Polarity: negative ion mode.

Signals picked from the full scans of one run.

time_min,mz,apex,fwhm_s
5.36,514.121,1.7e1,3
5.37,162.984,1.7e1,4
5.38,103.921,1.1e1,11
5.38,744.166,4.5e0,2
5.39,615.227,1.1e1,4
5.40,480.082,1.3e1,4
5.40,445.109,6.1e0,4
5.40,757.233,1.8e1,5
5.41,179.106,2.5e1,4
5.41,800.232,1.3e1,4
5.41,135.119,9.1e0,4
5.41,173.871,7.1e0,6
5.41,919.358,6.1e0,4
5.41,868.281,4.1e0,3
5.41,766.014,4.1e0,4
5.42,501.154,2.5e1,4
5.42,190.872,4.1e0,5
5.42,649.250,4.1e0,4
5.43,178.977,9.1e0,12
5.44,247.065,2.3e1,5
5.44,717.104,2.2e1,3
5.44,613.154,1.5e1,5
5.45,737.102,3.0e1,5
5.45,183.016,1.9e1,15
5.45,853.035,1.4e1,4
5.45,726.085,1.3e1,4
5.45,693.099,2.7e1,4
5.45,133.016,1.7e1,11
5.45,146.939,1.4e1,9
5.45,607.134,1.1e1,5
5.45,117.926,1.1e1,3
5.45,207.028,8.1e0,4
5.45,532.103,6.1e0,3
5.46,223.066,3.4e1,3
5.46,732.088,8.1e0,3
5.47,115.007,4.1e0,6
5.48,681.379,3.1e1,6
5.48,623.155,1.7e1,5
5.48,955.308,6.6e0,5
5.49,681.364,3.6e1,4
5.49,101.945,6.7e0,5
5.50,759.244,2.1e1,4
5.51,468.163,3.0e0,4
5.52,825.299,1.6e1,4
5.53,535.315,1.6e1,8
5.53,427.098,1.0e1,5
5.54,162.988,1.5e1,4
5.54,763.280,1.0e1,6
5.55,102.950,2.7e1,18
5.55,146.945,1.0e1,4
5.56,173.872,1.4e1,4
5.58,125.879,5.1e0,4
5.59,677.134,3.4e1,7
5.60,821.268,6.1e0,4
5.60,358.031,5.1e0,4
5.60,270.878,4.4e0,4
5.61,183.016,1.3e1,5
5.61,190.930,1.2e1,8
5.62,115.920,2.0e1,7
5.62,103.923,1.0e1,6
5.62,825.329,5.1e0,5
5.62,820.255,6.1e0,3
5.63,775.282,2.3e1,6
5.63,793.269,9.1e0,5
5.64,206.974,1.4e1,15
5.66,387.168,2.5e1,5
5.66,427.092,1.4e1,4
5.66,117.931,1.2e1,9
5.67,207.107,9.1e0,6
5.67,226.132,5.6e0,5
5.67,225.115,3.6e1,7
5.67,181.122,1.3e1,3
5.67,713.230,1.0e1,3
5.71,510.103,3.1e1,2
5.71,102.949,2.3e1,14
5.72,115.920,2.1e1,8
5.72,173.875,1.1e1,3
5.73,427.167,1.3e1,4
5.73,561.320,6.1e0,5
5.73,647.255,6.1e0,3
5.73,521.339,3.5e1,4
5.73,708.095,1.3e1,4
5.73,701.099,7.1e0,4
5.73,132.866,5.1e0,4
5.74,601.269,2.5e1,5
5.74,613.150,1.9e1,3
5.74,590.146,9.1e0,6
5.74,533.293,4.1e0,4
5.75,462.094,2.2e1,5
5.75,693.095,2.1e1,4
5.75,777.296,1.5e1,4
5.75,734.088,1.1e1,4
5.75,730.059,8.1e0,4
5.75,791.287,7.1e0,4
5.76,522.324,1.2e1,7
5.76,554.114,1.0e1,5
5.76,190.931,7.2e0,4
5.77,588.177,5.1e0,4
5.78,664.286,9.1e0,3
5.78,808.020,8.1e0,6
5.79,162.986,1.7e1,2
5.79,777.313,1.0e1,3
5.79,112.988,8.1e0,5
5.80,546.084,8.8e0,4
5.82,780.314,1.0e1,5
5.83,677.150,2.0e1,3
5.83,117.926,1.4e1,10
5.83,127.874,9.1e0,6
5.84,123.903,1.1e1,4
5.84,574.244,1.0e1,3
5.84,178.845,5.1e0,6
5.85,102.947,1.8e1,4
5.86,959.299,1.2e1,5
5.86,125.872,1.0e1,5
5.86,522.349,1.0e1,6
5.86,174.880,1.0e1,4
5.86,218.875,8.8e0,4
5.86,145.932,8.1e0,4
5.87,523.350,2.1e1,4
5.87,577.309,6.1e0,5
5.87,573.259,3.0e0,3
5.88,520.323,1.8e1,4
5.88,178.979,6.1e0,6
5.88,147.896,4.1e0,7
5.89,820.277,6.1e0,4
5.91,123.904,6.1e0,4
5.91,114.939,4.1e0,6
5.92,677.145,2.1e1,4
5.92,593.156,1.9e1,3
5.92,117.931,1.6e1,2
5.92,182.894,3.0e0,4
5.93,767.387,6.1e0,4
5.94,223.065,9.1e0,7
5.95,835.356,1.8e1,4
5.98,496.084,3.0e1,4
5.98,993.202,2.4e1,3
5.98,184.868,9.2e0,6
5.99,1485.274,3.5e1,4
5.99,557.083,2.9e1,5
5.99,602.975,2.0e1,3
5.99,926.190,2.0e1,3
5.99,1012.162,1.7e1,4
5.99,345.911,1.7e1,6
5.99,1487.281,1.6e1,4
5.99,1454.290,1.3e1,3
5.99,960.293,1.2e1,5
6.00,873.261,3.8e1,7
6.00,444.104,3.6e1,2
6.00,572.052,3.0e1,5
6.00,115.919,2.6e1,7
6.00,874.280,2.3e1,5
6.00,702.962,1.0e1,4
6.00,234.101,6.0e0,5
6.00,1000.300,3.3e1,5
6.00,531.020,1.7e1,4
6.00,530.034,1.4e1,6
6.00,562.051,7.6e0,4
6.01,474.097,3.7e1,5
6.01,487.124,1.5e1,4
6.01,1025.158,1.4e1,3
6.01,1026.133,1.1e1,6
6.02,449.066,2.6e1,6
6.02,600.977,2.3e1,3
6.02,117.926,9.1e0,5
6.03,560.079,1.8e1,7
6.03,259.019,9.5e0,5
6.04,691.947,3.8e1,4
6.04,1011.143,3.7e1,3
6.04,544.091,2.2e1,7
6.04,575.172,1.0e1,5
6.05,152.896,3.4e1,3
6.05,498.095,9.1e0,5
6.07,593.023,1.6e1,2
6.07,146.931,7.2e0,5
6.07,161.046,6.1e0,4
6.09,853.356,6.1e0,2
6.11,102.952,1.9e1,4
6.11,576.041,9.1e0,3
6.11,363.082,6.4e0,3
6.11,693.135,4.1e0,4
6.11,125.897,6.7e0,5
6.12,563.349,1.3e1,8
6.12,183.016,1.3e1,3
6.12,174.880,9.1e0,5
6.14,103.922,1.4e1,4
6.14,178.982,1.0e1,3
6.16,100.935,1.0e1,3
6.16,123.901,7.1e0,5
6.16,134.986,1.0e1,5
6.16,789.274,8.1e0,4
6.17,593.187,2.0e1,2
6.17,501.307,6.1e0,3
6.18,146.937,1.7e1,6
6.20,125.927,5.1e0,6
6.21,173.875,1.2e1,4
6.23,145.936,1.2e1,4
6.24,521.327,2.1e1,20
6.24,114.931,4.1e0,6
6.25,162.982,1.6e1,8
6.26,115.921,2.5e1,23
